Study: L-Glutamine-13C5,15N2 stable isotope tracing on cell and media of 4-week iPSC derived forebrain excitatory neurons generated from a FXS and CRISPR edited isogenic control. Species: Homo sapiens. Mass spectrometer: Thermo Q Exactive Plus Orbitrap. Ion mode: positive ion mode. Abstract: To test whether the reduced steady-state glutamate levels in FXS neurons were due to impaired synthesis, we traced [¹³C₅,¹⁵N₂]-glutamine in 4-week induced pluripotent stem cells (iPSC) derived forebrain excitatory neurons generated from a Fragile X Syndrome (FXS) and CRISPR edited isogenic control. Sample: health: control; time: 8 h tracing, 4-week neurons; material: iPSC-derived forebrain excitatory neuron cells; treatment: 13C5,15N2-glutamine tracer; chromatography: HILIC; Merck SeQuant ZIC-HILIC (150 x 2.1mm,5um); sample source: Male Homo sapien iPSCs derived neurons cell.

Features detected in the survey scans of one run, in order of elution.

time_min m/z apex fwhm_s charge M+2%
12.54 360.196 1.5e5 13 - -
12.54 375.138 1.1e5 24 - -
12.54 235.080 9.7e4 20 - -
12.54 114.094 7.3e4 12 - -
12.54 126.077 6.8e4 17 - -
12.57 148.110 7.2e5 17 - -
12.57 153.133 6.1e5 16 - -
12.57 136.107 3.4e5 19 - -
12.57 505.257 3.2e5 22 1 -
12.57 185.069 3.0e5 16 - -
12.57 89.098 1.9e5 17 - -
12.57 369.225 1.8e5 19 - -
12.57 413.165 1.7e5 20 - -
12.57 293.218 1.6e5 17 - -
12.57 315.200 1.6e5 11 - -
12.57 212.212 1.1e5 187 - -
12.57 85.078 1.0e5 14 - -
12.57 337.182 1.0e5 17 - -
12.57 122.097 8.6e4 94 - -
12.57 137.104 7.9e4 13 - -
12.57 302.196 7.8e4 53 - -
12.57 236.073 7.7e4 13 - -
12.57 164.082 7.5e4 182 - -
12.57 186.961 6.6e4 12 - -
12.57 200.237 4.8e4 20 - -
12.59 315.188 7.5e5 22 1 21
12.59 337.170 7.4e5 26 1 -
12.59 173.129 4.0e5 22 - -
12.59 527.252 3.0e5 20 - -
12.59 331.165 1.6e5 23 - -
12.59 183.113 8.7e4 53 - -
12.59 223.169 7.4e4 13 - -
12.59 313.176 7.4e4 103 - -
12.61 147.107 5.7e5 14 - -
12.61 147.121 2.4e5 11 - -
12.61 82.066 2.2e5 22 - -
12.61 147.103 2.1e5 13 - -
12.61 94.066 1.6e5 30 - -
12.61 147.128 1.5e5 13 - -
12.61 461.293 1.4e5 16 - -
12.61 402.164 1.0e5 20 - -
12.61 433.203 9.2e4 16 - -
12.61 174.124 9.1e4 20 - -
12.61 147.093 7.5e4 17 - -
12.61 84.076 6.9e4 7 - -
12.64 99.092 4.0e5 33 - -
12.64 435.195 3.0e5 20 - -
12.64 600.283 1.7e5 14 - -
12.64 147.132 1.3e5 13 - -
12.64 311.035 1.3e5 24 - -
12.64 582.273 1.2e5 24 - -
12.64 169.134 9.6e4 43 - -
12.64 130.134 8.3e4 11 - -
12.64 113.060 7.3e4 23 - -
12.64 173.165 6.0e4 174 - -
12.64 105.103 5.1e4 7 - -
12.64 195.113 4.7e4 10 - -
12.66 194.085 5.8e5 36 - -
12.66 244.098 2.7e5 27 - -
12.66 260.072 1.8e5 22 - -
12.66 213.094 1.3e5 27 - -
12.66 199.108 9.4e4 17 - -
12.66 624.300 9.1e4 20 - -
12.66 131.092 8.2e4 9 - -
12.66 289.053 6.8e4 12 - -
12.66 215.094 6.3e4 32 - -
12.66 133.076 6.1e4 9 - -
12.66 108.056 6.0e4 13 - -
12.66 370.217 5.9e4 11 - -
12.66 340.268 5.6e4 26 - -
12.66 115.076 5.5e4 14 - -
12.69 83.061 8.1e5 200 1 -
12.69 226.086 1.2e5 39 - -
12.69 165.071 6.2e4 13 - -
12.69 198.128 5.7e4 20 - -
12.71 70.066 5.3e5 9 - -
12.71 210.109 3.4e5 35 - -
12.71 267.113 1.3e5 16 - -
12.71 377.162 1.2e5 19 - -
12.71 353.146 1.2e5 26 - -
12.71 127.050 7.8e4 26 - -
12.71 271.143 7.2e4 27 - -
12.71 189.123 5.2e4 16 - -
12.71 708.511 5.2e4 19 - -
12.71 340.190 5.2e4 7 - -
12.73 250.051 7.1e5 24 - -
12.73 233.125 3.8e5 17 - -
12.73 365.105 2.5e5 33 - -
12.73 339.167 8.8e4 22 - -
12.73 162.113 6.6e4 7 - -
12.76 363.047 7.2e4 12 - -
12.76 174.113 6.5e4 26 - -
12.76 178.036 6.4e4 12 - -
12.76 429.279 6.4e4 16 - -
12.78 209.075 3.7e5 22 - -
12.78 399.157 1.5e5 9 - -
12.78 211.072 6.6e4 9 - -
12.78 117.139 6.3e4 22 - -
12.78 87.045 6.1e4 24 - -
12.78 178.086 5.8e4 12 - -
12.78 225.053 5.4e4 12 - -
12.81 249.067 1.8e5 19 - -
12.81 291.640 8.1e4 32 - -
12.81 393.139 6.9e4 10 - -
12.81 167.107 5.5e4 17 - -
12.81 105.034 4.6e4 23 - -
12.83 266.079 9.2e4 19 - -
12.83 315.039 7.8e4 14 - -
12.86 231.069 3.3e5 16 - -
12.86 122.007 1.3e5 14 - -
12.86 120.973 9.3e4 17 - -
12.86 187.108 7.1e4 29 - -
12.86 94.046 6.9e4 40 - -
12.86 172.113 6.4e4 20 - -
12.86 173.092 5.8e4 9 - -
12.86 184.133 5.2e4 14 - -
12.88 158.093 8.7e5 9 - -
12.88 70.066 6.8e5 6 - -
12.88 396.228 2.8e5 40 - -
12.88 137.984 6.3e4 17 - -
12.88 114.105 4.9e4 19 - -
12.88 112.089 4.7e4 9 - -
12.90 387.170 8.1e4 9 - -
12.90 192.102 5.8e4 10 - -
12.90 133.086 4.7e4 14 - -
12.93 388.213 8.4e4 7 - -
12.93 89.060 6.6e4 22 - -
12.93 205.086 5.2e4 17 - -
12.95 365.188 9.3e4 17 - -
12.95 168.077 6.3e4 10 - -
12.95 320.218 6.0e4 16 - -
12.95 190.144 5.8e4 20 - -
12.95 108.056 5.7e4 10 - -
12.95 195.138 5.1e4 12 - -
12.95 160.116 5.0e4 12 - -
12.98 159.096 1.3e5 23 - -
12.98 388.202 1.0e5 27 - -
12.98 131.101 8.1e4 35 - -
12.98 279.102 6.0e4 24 - -
12.98 185.128 5.7e4 24 - -
13.00 415.176 2.3e5 22 - -
13.00 343.194 1.2e5 12 - -
13.00 197.095 7.0e4 13 - -
13.00 286.958 6.2e4 22 - -
13.00 128.144 6.0e4 48 - -
13.00 159.157 5.6e4 17 - -
13.02 175.107 3.5e5 19 - -
13.02 198.098 6.1e4 20 - -
13.02 389.345 6.0e4 12 - -
13.02 153.077 5.4e4 14 - -
13.05 393.194 5.5e5 20 1 -
13.05 213.075 5.0e5 23 - -
13.05 235.057 2.5e5 27 - -
13.05 114.103 2.0e5 22 - -
13.05 567.306 1.3e5 11 - -
13.05 276.074 1.2e5 32 - -
13.05 415.164 7.0e4 23 - -
13.05 111.044 6.3e4 17 - -
13.05 170.081 6.2e4 13 - -
13.05 195.088 5.7e4 14 - -
13.07 237.081 3.3e5 30 - -
13.07 254.092 1.8e5 30 - -
13.07 545.325 1.5e5 10 - -
13.07 368.196 1.2e5 16 - -
13.07 209.154 6.8e4 19 - -
13.07 719.434 6.5e4 9 - -
13.07 110.097 5.4e4 20 - -
13.07 228.171 4.0e4 13 - -
13.10 179.090 3.3e5 26 - -
13.10 393.182 1.8e5 20 - -
13.10 523.342 1.6e5 13 - -
13.10 180.074 1.4e5 23 - -
13.10 408.189 1.1e5 26 - -
13.10 186.149 7.1e4 7 - -
13.10 182.093 6.8e4 30 - -
13.10 239.078 6.7e4 24 - -
13.10 377.231 5.6e4 9 - -
13.12 112.087 9.4e5 13 - -
13.12 70.066 7.2e5 16 - -
13.12 238.115 5.3e5 27 1 -
13.12 175.104 4.4e5 14 - -
13.12 175.135 4.0e5 16 - -
13.12 175.132 3.1e5 22 - -
13.12 175.193 2.0e5 24 - -
13.12 180.136 1.1e5 20 - -
13.12 589.288 9.0e4 14 - -
13.12 257.039 8.4e4 24 - -
13.12 391.053 6.8e4 23 - -
13.12 150.103 6.7e4 52 - -
13.14 157.109 3.3e5 30 - -
13.14 371.200 3.1e5 17 - -
13.14 175.141 1.9e5 22 - -
13.14 177.126 1.4e5 27 - -
13.14 317.060 8.0e4 30 - -
13.14 129.055 6.5e4 30 - -
13.14 314.269 6.3e4 40 - -
13.14 431.151 5.8e4 9 - -
13.14 191.180 5.2e4 17 - -
13.17 201.135 1.1e5 16 - -
13.17 409.157 8.0e4 14 - -
13.17 102.067 8.0e4 40 - -
13.17 116.082 7.9e4 68 - -
13.17 178.035 7.0e4 30 - -
13.19 84.081 9.2e5 33 - -
13.19 175.102 2.8e5 24 - -
13.19 175.091 1.1e5 9 - -
13.19 253.096 7.6e4 20 - -
13.19 219.070 5.6e4 9 - -
13.19 187.144 4.5e4 20 - -
13.21 70.066 7.5e5 9 - -
13.21 175.095 2.0e5 14 - -
13.21 241.065 1.7e5 33 - -
13.21 175.196 1.3e5 24 - -
13.21 277.073 1.3e5 32 - -
13.21 74.095 9.9e4 16 - -
13.21 240.112 7.2e4 29 - -
13.21 107.071 7.0e4 14 - -
13.21 259.063 6.8e4 39 - -
13.21 113.060 5.4e4 22 - -
13.21 177.113 5.3e4 19 - -
13.21 193.108 5.3e4 12 - -
13.21 133.101 5.2e4 9 - -
13.24 86.061 3.3e5 55 - -
13.24 259.075 1.5e5 29 - -
13.24 175.144 1.3e5 29 - -
13.24 325.047 1.1e5 36 - -
13.24 220.086 9.8e4 29 - -
13.24 316.140 6.6e4 122 - -
13.24 181.122 5.2e4 19 - -
13.26 206.190 5.0e4 32 - -
13.26 164.071 4.8e4 9 - -
13.26 115.070 3.8e4 12 - -
13.29 83.061 7.9e5 36 - -
13.29 175.046 8.6e4 17 - -
13.29 106.053 6.0e4 17 - -
13.29 128.090 5.0e4 13 - -
13.29 209.165 5.0e4 17 - -
13.31 150.027 7.4e4 22 - -
13.31 343.045 7.2e4 25 - -
13.31 429.279 6.1e4 149 - -
13.33 185.165 6.0e4 16 - -
13.36 105.070 5.8e4 163 - -
13.38 70.066 6.6e5 17 - -
13.38 188.129 7.6e4 43 - -
13.38 119.061 6.8e4 22 - -
13.38 170.081 6.5e4 33 - -
13.38 179.118 6.1e4 10 - -
13.38 273.142 5.4e4 16 - -
13.38 182.118 5.4e4 14 - -
13.38 143.118 5.3e4 17 - -
13.38 203.184 5.0e4 25 - -
13.38 582.273 4.8e4 9 - -
13.38 185.117 4.0e4 10 - -
13.41 189.123 5.7e4 29 - -
13.41 180.898 5.7e4 7 - -
13.41 160.901 4.8e4 17 - -
13.41 135.081 4.1e4 27 - -
13.46 121.076 5.7e4 65 - -
13.46 192.102 5.0e4 16 - -
13.48 139.098 7.0e4 110 - -
13.48 212.165 6.4e4 37 - -
13.48 331.148 6.1e4 33 - -
13.48 191.180 6.0e4 84 - -
13.48 164.093 5.9e4 69 - -
13.48 99.067 5.3e4 29 - -
13.48 365.207 5.2e4 9 - -
13.53 139.018 6.7e5 7 - -
13.53 145.934 5.8e4 74 - -
13.53 171.077 5.0e4 16 - -
13.53 186.149 4.8e4 48 - -
13.53 212.033 4.2e4 7 - -
13.53 110.097 4.1e4 10 - -
13.55 211.108 5.4e4 7 - -
13.55 129.074 4.9e4 19 - -
13.55 157.170 3.6e4 13 - -
13.58 237.196 6.7e4 165 - -
13.58 340.268 6.3e4 33 - -
13.58 195.138 6.2e4 32 - -
13.58 311.269 5.2e4 14 - -
13.58 150.078 5.1e4 14 - -
13.58 221.024 4.9e4 16 - -
13.58 280.169 4.2e4 19 - -
13.60 127.098 8.4e4 54 - -
13.60 235.181 6.5e4 70 - -
13.60 168.113 6.1e4 95 - -
13.60 173.092 5.4e4 46 - -
13.60 123.081 5.0e4 48 - -
13.60 173.137 4.5e4 9 - -
13.62 231.069 5.5e4 40 - -
13.62 398.265 3.4e4 9 - -
13.65 150.027 5.7e4 9 - -
13.65 108.045 4.8e4 20 - -
13.65 128.090 4.8e4 7 - -
13.65 133.101 4.2e4 20 - -
13.65 200.165 4.2e4 22 - -
13.67 70.066 5.6e5 7 - -
13.67 326.280 5.9e4 62 - -
13.67 172.112 5.7e4 27 - -
13.67 209.190 5.3e4 22 - -
13.67 187.945 4.6e4 17 - -
13.67 115.076 4.3e4 17 - -
13.70 133.076 5.1e4 58 - -
13.70 192.138 4.7e4 20 - -
13.70 111.075 4.5e4 20 - -
13.72 215.158 5.0e4 33 - -
13.72 389.345 4.9e4 13 - -
13.72 84.064 4.7e4 28 - -
13.74 71.069 6.0e4 48 - -
13.74 144.077 6.0e4 94 - -
13.74 181.122 4.8e4 14 - -
13.74 281.164 4.3e4 6 - -
13.74 181.108 3.7e4 12 - -
13.77 157.080 6.3e4 85 - -
13.77 192.102 5.5e4 10 - -
13.77 193.109 4.2e4 16 - -
13.77 179.118 4.0e4 20 - -
13.79 238.180 5.9e4 42 - -
13.79 200.128 5.0e4 12 - -
13.79 131.090 4.7e4 26 - -
13.82 182.093 5.6e4 64 - -
13.82 124.004 5.2e4 12 - -
13.82 126.103 4.9e4 9 - -
13.82 160.965 4.5e4 17 - -
13.82 228.171 4.0e4 22 - -
13.84 94.046 7.5e4 30 - -
13.84 162.113 5.9e4 55 - -
13.84 212.033 4.4e4 16 - -
13.87 220.925 6.5e4 166 - -
13.87 161.092 6.3e4 101 - -
13.87 212.165 5.4e4 14 - -
13.87 213.094 5.0e4 25 - -
13.87 388.181 4.8e4 6 - -
13.87 274.057 4.5e4 23 - -
13.87 185.129 4.4e4 17 - -
13.87 273.142 4.3e4 12 - -
13.89 151.035 6.7e4 184 - -
13.89 212.128 5.2e4 16 - -
13.89 218.896 4.4e4 9 - -
13.89 284.927 4.0e4 12 - -
13.89 204.123 3.7e4 19 - -
13.89 165.077 3.5e4 12 - -
13.91 122.060 5.8e4 22 - -
13.94 82.014 1.0e5 227 - -
13.94 184.920 5.6e4 19 - -
13.94 272.186 5.3e4 13 - -
13.94 160.116 5.0e4 36 - -
13.94 328.296 4.0e4 7 - -
13.96 280.169 5.5e4 23 - -
13.96 117.091 4.9e4 12 - -
13.96 180.138 4.4e4 51 - -
13.96 74.101 4.3e4 9 - -
13.96 185.184 4.1e4 17 - -
13.96 105.103 4.1e4 33 - -
13.99 128.090 5.3e4 51 - -
13.99 218.955 4.6e4 10 - -
13.99 176.092 4.1e4 13 - -
14.01 145.108 3.2e5 14 - -
14.01 157.989 5.6e4 151 - -
14.01 219.983 4.0e4 9 - -
14.03 142.948 1.2e5 182 - -
14.03 209.190 5.4e4 28 - -
14.03 175.098 5.1e4 44 - -
14.03 314.269 4.7e4 33 - -
14.03 107.086 4.4e4 7 - -
14.03 99.100 3.7e4 10 - -
14.06 203.956 8.5e4 169 - -
14.06 153.091 4.5e4 12 - -
14.06 311.269 4.4e4 26 - -
14.08 74.095 1.0e5 20 - -
14.08 275.091 4.0e4 12 - -
14.11 160.902 6.9e4 23 - -
14.11 234.149 6.3e4 13 - -
14.11 600.284 5.6e4 26 - -
14.11 209.154 5.0e4 51 - -
14.11 238.180 4.9e4 19 - -
14.11 113.104 4.1e4 28 - -
14.13 165.071 7.6e4 178 - -
14.13 389.345 4.3e4 19 - -
14.13 222.149 3.8e4 19 - -
14.16 112.087 7.8e5 19 - -
14.16 143.118 5.9e4 43 - -
14.16 186.912 5.3e4 51 - -
14.16 215.158 5.3e4 119 - -
14.18 203.184 5.4e4 33 - -
14.18 114.105 4.8e4 42 - -
14.20 251.174 7.7e4 55 - -
14.20 201.973 6.6e4 78 - -
14.20 161.999 6.5e4 174 - -
14.20 194.154 5.8e4 84 - -
14.20 185.165 5.5e4 88 - -
14.20 268.893 5.2e4 22 - -
14.20 209.165 4.8e4 30 - -
14.20 110.097 4.5e4 30 - -
14.20 122.970 4.3e4 16 - -
14.20 105.103 4.2e4 38 - -
14.20 165.077 4.1e4 9 - -
14.23 163.033 9.7e4 142 - -
14.23 202.918 8.4e4 156 - -
14.23 120.102 6.4e4 137 - -
14.23 212.165 6.2e4 25 - -
